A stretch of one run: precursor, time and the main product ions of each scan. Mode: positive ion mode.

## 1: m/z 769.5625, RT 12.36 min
large, over 33%: [184.0737]
medium, 8 to 33%: [125.0002 86.0972]
small, up to 8%: [769.5668 185.0772 60.0817]

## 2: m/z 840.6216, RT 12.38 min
large, over 33%: [184.0737]
medium, 8 to 33%: [782.5706 125.0002 86.0972]
small, up to 8%: [783.5740 185.0771]

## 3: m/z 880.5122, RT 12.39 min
large, over 33%: [184.0738]
medium, 8 to 33%: [125.0003 86.0972]
small, up to 8%: [808.5854 185.0773 146.9823]

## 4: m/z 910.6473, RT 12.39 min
large, over 33%: [184.0738]
medium, 8 to 33%: [852.5894 125.0001 86.0972]
small, up to 8%: [853.5890]

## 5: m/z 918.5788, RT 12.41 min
large, over 33%: [184.0737]
medium, 8 to 33%: [125.0002 86.0971]
small, up to 8%: [918.5803 185.0778]

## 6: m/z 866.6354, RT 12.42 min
large, over 33%: [184.0737]
medium, 8 to 33%: [808.5856 125.0002 86.0972]
small, up to 8%: [809.5907 185.0771]

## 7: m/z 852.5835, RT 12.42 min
large, over 33%: [184.0737]
medium, 8 to 33%: [852.5893 125.0002 86.0972]
small, up to 8%: [185.0773 60.0817]

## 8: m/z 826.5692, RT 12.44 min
large, over 33%: [184.0737]
medium, 8 to 33%: [826.5733 125.0002 86.0972]
small, up to 8%: [185.0774 130.1595 60.0817]

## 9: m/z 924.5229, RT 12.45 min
large, over 33%: [184.0737]
medium, 8 to 33%: [924.5249 125.0002 86.0972]
small, up to 8%: [185.0772]

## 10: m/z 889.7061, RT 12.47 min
large, over 33%: [184.0738]
medium, 8 to 33%: [758.5707 125.0003 86.0971]
small, up to 8%: [759.5759 629.5513 185.0776]

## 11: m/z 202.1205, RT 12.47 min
large, over 33%: [202.1231 174.0917]
small, up to 8%: [175.0951 173.0837]

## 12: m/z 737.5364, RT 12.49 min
large, over 33%: [184.0738]
medium, 8 to 33%: [554.4713 86.0972]
small, up to 8%: [737.5364 555.4739 125.0003 104.1077]

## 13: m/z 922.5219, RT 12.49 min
large, over 33%: [184.0737]
medium, 8 to 33%: [922.5275 125.0002 86.0972]
small, up to 8%: [185.0772]

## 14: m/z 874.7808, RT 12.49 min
large, over 33%: [184.0739]
medium, 8 to 33%: [758.5710 86.0972]
small, up to 8%: [759.5777 185.0769 146.9823 125.0004]

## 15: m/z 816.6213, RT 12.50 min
large, over 33%: [184.0738]
medium, 8 to 33%: [758.5707 125.0003 86.0972]
small, up to 8%: [759.5738 60.0817]

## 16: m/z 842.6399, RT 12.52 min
large, over 33%: [184.0738]
medium, 8 to 33%: [784.5867 125.0003 86.0972]
small, up to 8%: [785.5906 185.0772 60.0817]

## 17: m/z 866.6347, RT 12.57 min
large, over 33%: [184.0737]
medium, 8 to 33%: [808.5867 125.0002 86.0972]
small, up to 8%: [809.5901 60.0817]

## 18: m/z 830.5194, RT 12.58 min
large, over 33%: [184.0738]
medium, 8 to 33%: [125.0002 86.0972]
small, up to 8%: [647.5024 185.0773 146.9820 60.0817]

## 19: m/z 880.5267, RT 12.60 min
large, over 33%: [184.0738]
medium, 8 to 33%: [125.0002 86.0972]
small, up to 8%: [880.5312 185.0773]

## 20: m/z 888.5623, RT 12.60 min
large, over 33%: [184.0738]
medium, 8 to 33%: [830.5242 125.0003 86.0972]
small, up to 8%: [831.5247 185.0773]

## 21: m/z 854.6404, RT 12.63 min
large, over 33%: [184.0737]
medium, 8 to 33%: [125.0003 86.0972]
small, up to 8%: [854.6276 796.5860 185.0774 146.9822 60.0817]

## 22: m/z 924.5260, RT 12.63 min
large, over 33%: [184.0738]
medium, 8 to 33%: [924.5242 125.0003 86.0972]
small, up to 8%: [185.0774]

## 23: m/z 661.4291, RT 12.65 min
large, over 33%: [661.4387 605.3773 549.3137 493.2512 437.1883]
medium, 8 to 33%: [606.3788 550.3173 494.2569 381.1255 325.0636 57.0708]
small, up to 8%: [438.1924 382.1279 305.0946 184.0737 91.9339 91.9280 61.0351]

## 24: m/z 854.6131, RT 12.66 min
large, over 33%: [184.0737]
medium, 8 to 33%: [125.0002 86.0972]
small, up to 8%: [854.6136 796.5859 185.0772 60.0817]

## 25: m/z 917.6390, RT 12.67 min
large, over 33%: [184.0737]
medium, 8 to 33%: [125.0003 86.0972]
small, up to 8%: [899.6232 185.0771]

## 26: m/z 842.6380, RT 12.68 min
large, over 33%: [184.0737]
medium, 8 to 33%: [784.5856 125.0001 86.0972]
small, up to 8%: [785.5888 185.0771]

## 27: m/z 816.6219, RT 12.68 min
large, over 33%: [184.0738]
medium, 8 to 33%: [758.5714 125.0003 86.0972]
small, up to 8%: [759.5733 361.2739 185.0774]

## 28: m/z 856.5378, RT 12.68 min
large, over 33%: [184.0738]
medium, 8 to 33%: [125.0003 86.0972]
small, up to 8%: [856.5363 185.0775 60.0817]

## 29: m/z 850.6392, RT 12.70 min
large, over 33%: [184.0738]
medium, 8 to 33%: [792.5917 125.0002 86.0972]
small, up to 8%: [793.5933 185.0772]

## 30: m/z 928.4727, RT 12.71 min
large, over 33%: [184.0739]
medium, 8 to 33%: [928.4747 125.0003 86.0972]
small, up to 8%: [185.0774]

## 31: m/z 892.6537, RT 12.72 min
large, over 33%: [184.0737]
medium, 8 to 33%: [834.6016 125.0003 86.0972]
small, up to 8%: [835.6061 185.0772]

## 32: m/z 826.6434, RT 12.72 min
large, over 33%: [184.0738]
medium, 8 to 33%: [768.5919 125.0003 86.0972]
small, up to 8%: [769.5941 185.0774 60.0817]

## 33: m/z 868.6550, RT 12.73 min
large, over 33%: [184.0738]
medium, 8 to 33%: [810.6014 125.0002 86.0972]
small, up to 8%: [811.6055 185.0773]

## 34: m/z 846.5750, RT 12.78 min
large, over 33%: [184.0738]
medium, 8 to 33%: [125.0003 86.0972]
small, up to 8%: [185.0773 60.0818]

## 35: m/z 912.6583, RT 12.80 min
large, over 33%: [184.0737]
medium, 8 to 33%: [854.6047 125.0002 86.0972]
small, up to 8%: [855.6066 185.0771]

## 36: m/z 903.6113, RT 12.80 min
large, over 33%: [184.0737]
medium, 8 to 33%: [885.6018 125.0002 86.0972]
small, up to 8%: [185.0773 104.1077 71.0736]

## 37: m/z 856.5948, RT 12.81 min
large, over 33%: [184.0737]
medium, 8 to 33%: [856.5842 146.9821 125.0002 86.0972]
small, up to 8%: [797.5097 673.5196 185.0774 60.0817]

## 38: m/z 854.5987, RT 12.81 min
large, over 33%: [184.0737]
medium, 8 to 33%: [854.6053 125.0003 86.0972]
small, up to 8%: [185.0774 60.0817]

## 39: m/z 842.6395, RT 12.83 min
large, over 33%: [184.0738]
medium, 8 to 33%: [784.5863 125.0002 86.0972]
small, up to 8%: [785.5894 185.0775]

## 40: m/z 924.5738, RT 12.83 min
large, over 33%: [856.5842 184.0738 86.0972]
medium, 8 to 33%: [857.5839 674.5197 673.5168 146.9821 125.0005]
small, up to 8%: [798.5074 797.5054 794.6028 651.5324 185.0767 95.0861 91.0547 71.0736]

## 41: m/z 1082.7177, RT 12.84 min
large, over 33%: [88.1128]
medium, 8 to 33%: [1082.7224 184.0737 91.9311]
small, up to 8%: [86.0971]

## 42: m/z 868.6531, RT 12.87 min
large, over 33%: [184.0737]
medium, 8 to 33%: [810.6011 125.0002 86.0972]
small, up to 8%: [811.6053 185.0773]

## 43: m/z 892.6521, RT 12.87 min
large, over 33%: [184.0738]
medium, 8 to 33%: [834.6023 125.0002 86.0972]
small, up to 8%: [835.6047 185.0774]

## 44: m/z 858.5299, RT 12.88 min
large, over 33%: [184.0738]
medium, 8 to 33%: [185.0773 125.0002 86.0972]
small, up to 8%: [146.9818 60.0817]

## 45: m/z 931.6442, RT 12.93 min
large, over 33%: [184.0737]
medium, 8 to 33%: [125.0003 86.0972]
small, up to 8%: [931.6402 185.0773 104.1077]

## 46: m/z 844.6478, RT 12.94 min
large, over 33%: [184.0737]
medium, 8 to 33%: [786.6017 125.0003 86.0972]
small, up to 8%: [787.6050 185.0775]

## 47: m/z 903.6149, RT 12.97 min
large, over 33%: [184.0736]
medium, 8 to 33%: [885.6016 125.0001 86.0972]
small, up to 8%: [903.6129 886.6049 604.5449 603.5350 185.0770 104.1075]

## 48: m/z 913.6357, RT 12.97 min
large, over 33%: [184.0737]
medium, 8 to 33%: [913.6376 125.0002 86.0972]
small, up to 8%: [811.6008 185.0768 104.1074 91.9304]

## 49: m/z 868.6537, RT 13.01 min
large, over 33%: [184.0738]
medium, 8 to 33%: [810.6018 86.0972]
small, up to 8%: [811.6058 125.0002]

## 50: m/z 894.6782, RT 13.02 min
large, over 33%: [184.0738]
medium, 8 to 33%: [836.6174 125.0001 86.0972]
small, up to 8%: [837.6232 185.0771 91.9316]

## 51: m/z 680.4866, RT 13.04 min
large, over 33%: [663.4544 607.3923 551.3299 495.2669 439.2042 383.1413 327.0783]
medium, 8 to 33%: [664.4574 608.3970 552.3317 496.2708 440.2072 384.1445 57.0708]
small, up to 8%: [328.0825 251.0473 91.9320 55.0302]

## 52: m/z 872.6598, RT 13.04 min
large, over 33%: [184.0737]
medium, 8 to 33%: [125.0002 86.0971]
small, up to 8%: [786.6027 185.0772]

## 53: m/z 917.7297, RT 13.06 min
large, over 33%: [184.0738]
medium, 8 to 33%: [786.6021 125.0002 86.0972]
small, up to 8%: [899.6181 787.6029 627.5370 185.0777]

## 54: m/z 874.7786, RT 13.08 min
large, over 33%: [184.0738]
medium, 8 to 33%: [185.0773 125.0002 86.0972]
small, up to 8%: [787.6042 786.6001 601.5208]

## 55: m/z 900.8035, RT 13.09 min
large, over 33%: [184.0737]
medium, 8 to 33%: [786.6011 682.6086 125.0003 86.0972]
small, up to 8%: [146.9819 104.1075 95.0860 91.9339]

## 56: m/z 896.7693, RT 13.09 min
large, over 33%: [184.0737]
medium, 8 to 33%: [125.0001 86.0971]
small, up to 8%: [838.6220 837.6104 185.0769 91.9282]

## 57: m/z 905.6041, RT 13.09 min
large, over 33%: [184.0738]
medium, 8 to 33%: [887.6036 125.0002 86.0972]
small, up to 8%: [888.5995 185.0773 104.1074]

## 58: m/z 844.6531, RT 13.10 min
large, over 33%: [184.0737]
medium, 8 to 33%: [786.6025 125.0002 86.0972]
small, up to 8%: [787.6067 185.0773 60.0816]

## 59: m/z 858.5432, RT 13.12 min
large, over 33%: [184.0737]
medium, 8 to 33%: [125.0002 86.0972]
small, up to 8%: [185.0772 146.9820]

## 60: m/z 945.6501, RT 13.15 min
large, over 33%: [184.0738]
medium, 8 to 33%: [125.0003 86.0972]
small, up to 8%: [185.0779]

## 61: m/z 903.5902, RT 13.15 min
large, over 33%: [184.0738]
medium, 8 to 33%: [885.6021 125.0003 86.0972]
small, up to 8%: [835.6062 834.5982 787.6062 786.6005 185.0776 146.9822 104.1077]

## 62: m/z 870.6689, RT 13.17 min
large, over 33%: [184.0737]
medium, 8 to 33%: [812.6171 125.0002 86.0972]
small, up to 8%: [813.6213 185.0773]

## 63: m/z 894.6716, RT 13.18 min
large, over 33%: [184.0737]
medium, 8 to 33%: [836.6164 125.0003 86.0972]
small, up to 8%: [837.6218 185.0774]

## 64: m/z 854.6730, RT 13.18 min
large, over 33%: [184.0737]
medium, 8 to 33%: [125.0002 86.0972]
small, up to 8%: [796.6218 185.0773 60.0816]

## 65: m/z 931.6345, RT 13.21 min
large, over 33%: [184.0738]
medium, 8 to 33%: [913.6329 125.0003 86.0972]
small, up to 8%: [914.6352 185.0774 104.1076]

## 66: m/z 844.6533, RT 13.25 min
large, over 33%: [184.0737]
medium, 8 to 33%: [786.6013 125.0002 86.0972]
small, up to 8%: [787.6050 185.0777 60.0817]

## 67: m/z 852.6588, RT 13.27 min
large, over 33%: [184.0737]
medium, 8 to 33%: [794.6070 125.0002 86.0972]
small, up to 8%: [795.6091 185.0772]

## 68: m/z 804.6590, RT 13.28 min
large, over 33%: [184.0737]
medium, 8 to 33%: [746.6064 125.0002 86.0972]
small, up to 8%: [747.6079 185.0773 60.0817]

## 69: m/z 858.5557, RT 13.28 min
large, over 33%: [184.0738]
medium, 8 to 33%: [125.0003 86.0972]
small, up to 8%: [800.6229 185.0775 146.9821 60.0817]

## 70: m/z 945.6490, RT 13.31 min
large, over 33%: [184.0738]
medium, 8 to 33%: [264.2690 125.0002 86.0972]
small, up to 8%: [945.6596 602.5913 236.2374 146.9823]

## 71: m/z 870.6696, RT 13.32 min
large, over 33%: [184.0737]
medium, 8 to 33%: [812.6170 125.0002 86.0972]
small, up to 8%: [813.6198 185.0771]

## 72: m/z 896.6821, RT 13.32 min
large, over 33%: [184.0737]
medium, 8 to 33%: [838.6332 125.0002 86.0972]
small, up to 8%: [839.6357 185.0772]

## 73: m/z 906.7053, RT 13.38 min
large, over 33%: [184.0737]
medium, 8 to 33%: [848.6541 125.0002 86.0972]
small, up to 8%: [849.6578 185.0771]

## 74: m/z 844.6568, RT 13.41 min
large, over 33%: [184.0737]
medium, 8 to 33%: [786.6010 125.0001 86.0972]
small, up to 8%: [787.6052 185.0772 60.0817]

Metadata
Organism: Homo sapiens
MS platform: Q-Exactive
Preparation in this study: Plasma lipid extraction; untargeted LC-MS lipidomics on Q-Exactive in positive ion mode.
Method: positive mode LC-MS, Q-Exactive
Material: plasma
Clinical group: normal control
Title: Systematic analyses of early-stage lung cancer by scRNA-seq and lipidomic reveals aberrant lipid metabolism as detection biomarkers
